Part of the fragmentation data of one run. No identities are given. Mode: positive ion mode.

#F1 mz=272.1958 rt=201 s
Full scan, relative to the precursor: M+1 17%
55.0562;9, 60.0827;9, 75.0276;15, 83.0885;9, 85.0316;100, 98.9776;6, 111.0810;3, 117.0802;3, 136.0638;52, 140.1081;6, 144.1070;9, 178.9991;6, 197.9848;6, 213.1161;12

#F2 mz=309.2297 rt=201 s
40.9632;12, 42.0387;3, 43.0489;3, 59.0610;100, 85.0290;6, 98.9776;6, 136.0671;22, 170.0729;6, 183.0055;12, 188.9737;6, 227.0117;9, 253.1635;6, 291.2141;6, 309.2267;32

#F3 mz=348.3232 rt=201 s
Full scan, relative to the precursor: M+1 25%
68.9291;67, 95.0891;67, 98.9860;100, 100.8953;33, 113.9536;33, 115.8729;33, 121.1446;33, 123.0298;33, 124.8886;33, 125.1495;33, 176.9928;67, 226.9736;67, 247.0030;67, 309.2193;67

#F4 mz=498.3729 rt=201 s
151.9408;50, 155.1100;50, 160.9772;100, 162.0399;50, 172.8073;50, 172.9644;50, 174.0362;50, 176.9723;50, 177.8296;50, 181.8059;50, 183.1424;50, 184.0755;100, 339.9693;100, 410.8822;100

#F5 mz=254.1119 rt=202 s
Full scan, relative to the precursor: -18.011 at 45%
78.0136;15, 87.0495;15, 88.0212;15, 120.0827;100, 156.1110;15, 169.8255;15, 172.9625;13, 173.1844;13, 175.1838;13, 175.8411;15, 193.1833;15, 193.8010;15, 194.2121;15, 228.9596;15

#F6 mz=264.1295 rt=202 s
44.9034;25, 79.8942;25, 86.0284;25, 95.0151;25, 98.9776;100, 102.9711;50, 112.0250;25, 124.8493;25, 136.0638;50, 142.8209;25, 144.0142;25, 146.0604;25, 152.1800;25, 257.1234;75

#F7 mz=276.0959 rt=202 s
76.0230;50, 86.0050;50, 98.9762;100, 130.8830;50, 133.0155;50, 136.0883;100, 142.0678;50, 151.0621;50, 159.0980;50, 168.0573;50, 172.9071;50, 215.0819;50, 220.1195;50, 231.1295;50

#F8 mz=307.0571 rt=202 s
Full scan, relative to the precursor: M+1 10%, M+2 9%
81.0515;15, 98.9831;29, 113.0074;15, 136.0638;29, 146.0621;15, 159.0023;15, 175.0109;100, 181.0279;29, 211.1633;15, 213.1119;15, 225.0213;59, 227.8085;15, 229.9261;15, 243.0147;15

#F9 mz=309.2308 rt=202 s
40.9623;100, 46.0683;8, 57.0723;8, 59.0609;64, 84.1126;8, 102.9711;8, 104.9931;8, 136.0719;15, 142.0360;8, 147.8629;8, 148.9981;8, 183.0016;15, 227.0201;15, 245.0323;15

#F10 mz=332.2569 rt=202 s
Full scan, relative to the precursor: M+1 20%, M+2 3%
57.0352;2, 60.0871;6, 69.0703;4, 85.0303;100, 98.9804;4, 103.0424;8, 144.1053;4, 145.0516;10, 153.1419;4, 159.0306;69, 196.8592;4, 281.0587;4, 291.0845;4, 332.2527;10

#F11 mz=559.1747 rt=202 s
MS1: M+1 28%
159.0324;29, 291.0821;100, 454.9428;1

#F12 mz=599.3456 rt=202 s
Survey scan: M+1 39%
43.9806;7, 74.9789;4, 111.1165;4, 118.8768;4, 136.1703;4, 149.1611;4, 156.1953;4, 159.0359;15, 173.0254;11, 261.0503;7, 291.0797;100, 441.3352;7, 467.0607;7, 512.6604;7

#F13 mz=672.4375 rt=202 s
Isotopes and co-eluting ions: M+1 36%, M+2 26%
87.0442;67, 89.0619;100, 133.0901;67, 148.9226;33, 154.9455;33, 155.9758;33, 159.0838;33, 162.0220;33, 165.8691;33, 168.0774;33, 169.0006;33, 177.1199;100, 413.4557;67, 640.0112;67

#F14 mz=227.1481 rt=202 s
58.9703;33, 62.0850;33, 81.0477;33, 84.9979;67, 86.0610;33, 103.9589;33, 107.0610;33, 108.0360;33, 113.0044;33, 121.9456;33, 125.0818;33, 126.0298;33, 135.0999;67, 210.0904;100

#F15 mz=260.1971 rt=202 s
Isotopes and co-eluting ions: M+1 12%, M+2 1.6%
57.0341;1, 60.0827;4, 71.0867;2, 85.0315;100, 98.9776;5, 99.0824;2, 144.1070;3

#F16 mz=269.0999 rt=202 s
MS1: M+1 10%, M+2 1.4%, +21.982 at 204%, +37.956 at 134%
137.0508;100

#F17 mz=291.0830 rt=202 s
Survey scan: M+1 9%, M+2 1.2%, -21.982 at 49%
159.0341;100

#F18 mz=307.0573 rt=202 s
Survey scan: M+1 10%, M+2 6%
110.9773;4, 136.0556;4, 150.0843;4, 153.0237;4, 159.0359;100, 175.0090;64, 198.0461;3, 200.9302;3, 201.8875;4, 214.9397;4, 225.0171;16, 234.2186;4, 243.0257;8, 270.9124;4

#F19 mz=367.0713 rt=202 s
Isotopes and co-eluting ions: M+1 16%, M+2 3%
48.0250;2, 59.0599;2, 81.0477;2, 98.9776;19, 99.0936;9, 115.8547;2, 131.9850;2, 137.0491;15, 147.0745;2, 170.1389;2, 175.0016;15, 176.1468;7, 235.0215;100, 244.1663;4

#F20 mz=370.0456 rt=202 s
43.0212;9, 46.0663;9, 51.9733;9, 57.0469;9, 59.0577;9, 98.9790;9, 99.0978;18, 102.0703;36, 119.0332;9, 137.0458;100, 162.1061;9, 174.9979;27, 235.0258;27, 237.9998;27

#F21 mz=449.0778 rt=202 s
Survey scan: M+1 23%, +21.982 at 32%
44.9844;9, 53.9523;9, 59.0620;9, 102.0689;9, 118.8891;9, 136.0474;9, 137.0491;17, 159.0324;100, 181.1187;9, 214.1677;9, 257.0062;49, 271.0212;17, 291.0845;43, 389.0651;17

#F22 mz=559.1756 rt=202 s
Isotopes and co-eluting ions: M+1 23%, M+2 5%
159.0306;29, 291.0821;100

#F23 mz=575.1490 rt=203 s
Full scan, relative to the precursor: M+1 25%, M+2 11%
159.0324;10, 175.0053;6, 291.0845;42, 307.0582;100, 470.9320;1

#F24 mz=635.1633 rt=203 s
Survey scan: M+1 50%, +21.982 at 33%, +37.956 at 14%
175.0109;4, 190.9746;4, 195.9847;4, 235.0237;58, 291.0677;4, 307.0557;100, 311.0482;18, 367.0753;18, 385.0780;4, 422.6854;4, 439.0588;4, 442.9486;4, 443.0847;14, 461.1146;7

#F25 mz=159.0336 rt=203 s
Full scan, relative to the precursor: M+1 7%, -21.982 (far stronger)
45.9148;7, 50.0164;7, 51.0002;7, 52.9035;7, 54.9874;32, 56.0387;8, 56.9673;8, 70.0666;8, 71.9543;32, 76.9312;8, 98.9775;100, 131.0679;8, 142.0644;8, 157.1628;8

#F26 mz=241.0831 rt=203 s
54.9884;2, 71.9508;2, 98.9789;100, 113.0163;1, 118.0706;1, 141.0177;2, 154.0476;10, 195.0748;1

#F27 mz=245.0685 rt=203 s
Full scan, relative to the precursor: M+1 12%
47.0425;4, 54.9884;7, 56.9673;4, 58.9789;4, 68.0521;7, 70.0690;4, 75.9507;4, 80.0550;14, 98.9775;57, 102.0078;4, 102.9725;14, 114.0405;19, 142.0343;100, 170.0325;7

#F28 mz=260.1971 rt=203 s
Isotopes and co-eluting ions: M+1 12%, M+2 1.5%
57.0341;1, 60.0805;5, 71.0867;2, 85.0315;100, 98.9789;3, 99.0810;2, 144.1052;2

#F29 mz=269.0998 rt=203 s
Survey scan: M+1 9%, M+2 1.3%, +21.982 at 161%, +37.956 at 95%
137.0507;100

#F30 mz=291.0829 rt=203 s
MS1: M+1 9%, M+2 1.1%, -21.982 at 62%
137.0507;33, 159.0323;100

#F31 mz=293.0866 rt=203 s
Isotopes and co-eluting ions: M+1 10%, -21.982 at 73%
47.0338;2, 84.0817;2, 93.0580;2, 98.0026;2, 98.9761;2, 124.9954;2, 159.0359;100, 160.0335;8, 161.0342;8, 165.1531;2, 166.8624;2, 175.0090;2, 228.2074;2, 273.2676;2

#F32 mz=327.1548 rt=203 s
42.0342;6, 59.0620;100, 98.9873;3, 137.0524;5

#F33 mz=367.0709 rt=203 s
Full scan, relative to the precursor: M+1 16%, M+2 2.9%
42.0342;2, 59.0620;69, 62.0385;2, 82.0655;2, 98.9747;13, 99.0922;23, 137.0474;11, 145.1074;2, 161.0770;2, 174.9978;23, 176.1487;4, 193.0114;4, 235.0236;100, 244.1662;4

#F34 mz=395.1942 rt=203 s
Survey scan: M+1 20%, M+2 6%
59.0598;1, 68.0498;2, 85.0782;8, 110.0716;4, 126.0613;1, 127.1017;100, 137.0540;1, 159.0359;2, 175.0015;1, 235.0215;2, 244.1662;1

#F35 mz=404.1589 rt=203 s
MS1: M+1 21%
110.0391;2, 119.0377;2, 127.1017;8, 136.0670;84, 137.0491;100, 159.0323;2

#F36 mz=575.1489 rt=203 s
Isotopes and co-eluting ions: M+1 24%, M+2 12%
136.0621;2, 137.0540;2, 175.0071;5, 306.1205;1, 307.0580;100

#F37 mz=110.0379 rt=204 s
42.0378;50, 44.0132;43, 47.0020;43, 47.9227;43, 50.9681;43, 52.0513;43, 55.0291;50, 56.0513;100, 57.8960;43, 61.0210;43, 62.0363;50, 64.9918;43, 93.0458;50, 110.0406;100

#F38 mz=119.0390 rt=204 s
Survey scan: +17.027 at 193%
40.0206;33, 41.0406;33, 42.0342;29, 44.9090;67, 52.9843;33, 58.0640;33, 59.0523;67, 60.0816;67, 61.0122;33, 65.0179;100, 67.0276;33, 78.9610;33, 92.0292;67, 119.0408;100

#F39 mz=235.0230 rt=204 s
55.0301;20, 67.0299;15, 82.0414;25, 83.0270;5, 92.0279;5, 94.0463;10, 95.0260;5, 98.9859;5, 101.0633;10, 110.0362;41, 111.0498;5, 112.0517;10, 119.0393;100, 137.0491;86

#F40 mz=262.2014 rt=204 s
46.0692;14, 59.0436;7, 60.0805;21, 62.0939;7, 72.0831;7, 85.0302;100, 86.0336;36, 87.0363;28, 97.0298;7, 98.9775;14, 102.8784;7, 113.0238;7, 115.9893;7, 142.0426;14

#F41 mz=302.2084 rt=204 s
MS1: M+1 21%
57.0691;2, 58.0640;2, 62.0640;4, 67.0575;2, 79.0547;2, 81.0717;10, 84.0881;4, 98.9803;4, 102.0944;100, 123.1201;16, 128.1130;4, 172.9495;4, 184.1765;4, 302.2112;13

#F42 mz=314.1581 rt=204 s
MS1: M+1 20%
46.0654;1, 137.0507;100

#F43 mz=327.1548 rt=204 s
42.0351;10, 59.0620;100, 98.9859;2, 137.0491;23

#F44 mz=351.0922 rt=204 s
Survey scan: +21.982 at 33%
42.0351;8, 59.0609;100, 60.9442;8, 72.0712;8, 73.0805;8, 83.0641;8, 98.9887;16, 137.0540;24, 159.0341;8, 167.1876;8, 170.0655;16, 175.0573;16, 219.0469;54, 333.1754;16

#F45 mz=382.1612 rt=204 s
40.9524;5, 86.0753;5, 96.0549;5, 97.0408;5, 114.0721;100, 137.0458;34, 138.0562;10, 151.9893;5, 182.0845;10, 219.0448;10, 241.8680;5, 255.9303;5, 258.9767;5, 265.7556;5

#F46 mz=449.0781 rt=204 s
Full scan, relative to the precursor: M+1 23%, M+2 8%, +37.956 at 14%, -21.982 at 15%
63.0957;11, 137.0474;11, 138.0512;11, 159.0359;100, 171.0033;11, 181.0713;11, 192.9899;11, 197.0880;11, 205.0750;11, 215.1210;21, 257.0016;97, 291.0748;43, 295.3173;21, 389.0539;21

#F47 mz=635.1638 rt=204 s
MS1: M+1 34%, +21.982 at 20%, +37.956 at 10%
75.9617;7, 159.0359;7, 168.1174;7, 235.0258;100, 257.0128;7, 291.0868;7, 300.2671;7, 311.0456;66, 329.0531;15, 367.0806;79, 439.0941;22, 443.0786;61, 461.0993;15, 635.1635;30

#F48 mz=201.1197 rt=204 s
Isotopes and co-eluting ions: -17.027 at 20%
43.0184;15, 53.0221;8, 54.9863;15, 71.9531;8, 83.0078;8, 85.0768;8, 89.9900;8, 93.9563;8, 96.0424;8, 97.0768;53, 98.9761;100, 99.9839;38, 100.9615;8, 128.9654;15

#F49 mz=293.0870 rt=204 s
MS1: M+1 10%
43.0138;16, 59.0490;16, 81.0717;16, 98.9817;16, 110.0052;16, 110.1511;16, 122.8878;16, 159.0287;100, 160.0494;32, 161.0359;96, 185.1026;16, 187.0272;14, 226.9140;16, 239.9788;16

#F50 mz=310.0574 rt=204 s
40.9641;67, 46.0653;33, 57.0744;33, 73.0660;33, 98.9761;33, 100.9220;33, 111.0631;33, 114.0405;33, 122.0744;67, 152.0775;67, 161.0359;67, 180.0760;100, 198.0894;67, 236.1387;100

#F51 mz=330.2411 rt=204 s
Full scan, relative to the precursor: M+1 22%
47.0020;5, 47.9957;5, 59.0620;10, 60.0576;10, 61.0561;5, 69.0130;5, 83.0282;10, 85.0302;100, 98.9887;21, 109.1035;21, 127.1159;5, 128.9207;5, 133.1045;5, 151.1207;10

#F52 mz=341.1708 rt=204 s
56.0544;4, 65.0779;2, 65.8842;2, 73.0780;100, 74.0435;2, 85.0341;2, 98.9789;2, 104.8462;2, 125.9682;2, 172.9568;4, 196.9537;7, 214.9642;27, 241.9925;4, 258.9675;4

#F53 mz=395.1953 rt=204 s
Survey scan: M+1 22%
85.0781;8, 110.0730;8, 127.1017;100

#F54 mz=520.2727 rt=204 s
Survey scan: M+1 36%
85.0807;12, 89.0578;6, 95.0958;6, 99.0726;6, 110.0715;12, 127.1001;65, 137.0441;6, 154.1993;6, 180.1476;6, 222.0208;6, 252.1848;100, 419.2652;6, 422.2777;6, 503.3191;12

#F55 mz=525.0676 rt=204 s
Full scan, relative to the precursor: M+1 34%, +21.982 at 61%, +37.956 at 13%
47.0540;7, 83.0743;7, 97.9817;7, 137.0506;7, 203.9875;7, 220.1505;7, 252.1759;22, 256.9699;15, 261.1568;7, 290.9740;15, 332.9905;100, 405.0061;15, 465.0487;30, 483.0522;15

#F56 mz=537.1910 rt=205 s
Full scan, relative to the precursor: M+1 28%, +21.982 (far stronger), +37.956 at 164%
137.0506;100, 269.1017;4, 281.0703;1, 282.0678;2, 416.0599;1

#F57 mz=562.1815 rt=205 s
69.0212;12, 73.0492;12, 96.9356;12, 137.0506;100, 159.0340;58, 160.0352;12, 161.0394;12, 165.0609;12, 168.1684;12, 269.1086;23, 291.0795;35, 292.0802;71, 293.0922;35, 294.0819;23

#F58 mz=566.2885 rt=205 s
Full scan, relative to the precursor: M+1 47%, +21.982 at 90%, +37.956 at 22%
101.0774;21, 120.0811;74, 129.9360;10, 165.1061;31, 228.1478;21, 229.1253;21, 276.1465;100, 298.1302;21, 321.1446;31, 332.9828;31, 338.1678;21, 376.2024;21, 393.2284;31, 465.0396;31

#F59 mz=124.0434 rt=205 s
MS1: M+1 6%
42.0351;16, 51.0283;2, 52.0179;2, 53.0395;12, 78.0358;93, 79.0447;4, 80.0525;100, 81.0565;2, 83.0026;3, 96.0466;2, 106.0339;5, 111.0098;2, 122.0309;3, 124.0434;41

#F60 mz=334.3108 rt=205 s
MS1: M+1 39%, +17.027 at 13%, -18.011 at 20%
44.0505;30, 46.9346;15, 53.0405;30, 68.0462;15, 78.0334;100, 79.0447;15, 80.0512;90, 81.0729;30, 83.0001;30, 86.0988;15, 95.0355;15, 124.0449;45, 159.0376;30, 280.2768;60

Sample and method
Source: Homo sapiens
Acquired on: ABI Sciex 6600 TripleTOF
Study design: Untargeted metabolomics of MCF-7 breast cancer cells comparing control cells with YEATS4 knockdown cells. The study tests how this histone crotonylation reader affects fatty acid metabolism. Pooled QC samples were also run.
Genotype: YEATS7 knockdown
Material: breast cancer cells
Strain: MCF-7
Sample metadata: sample source: MCF-7 cell; chromatography: Reversed phase; ACQUITY UPLC BEH Amide (100 x 2.1mm,1.7um)
Data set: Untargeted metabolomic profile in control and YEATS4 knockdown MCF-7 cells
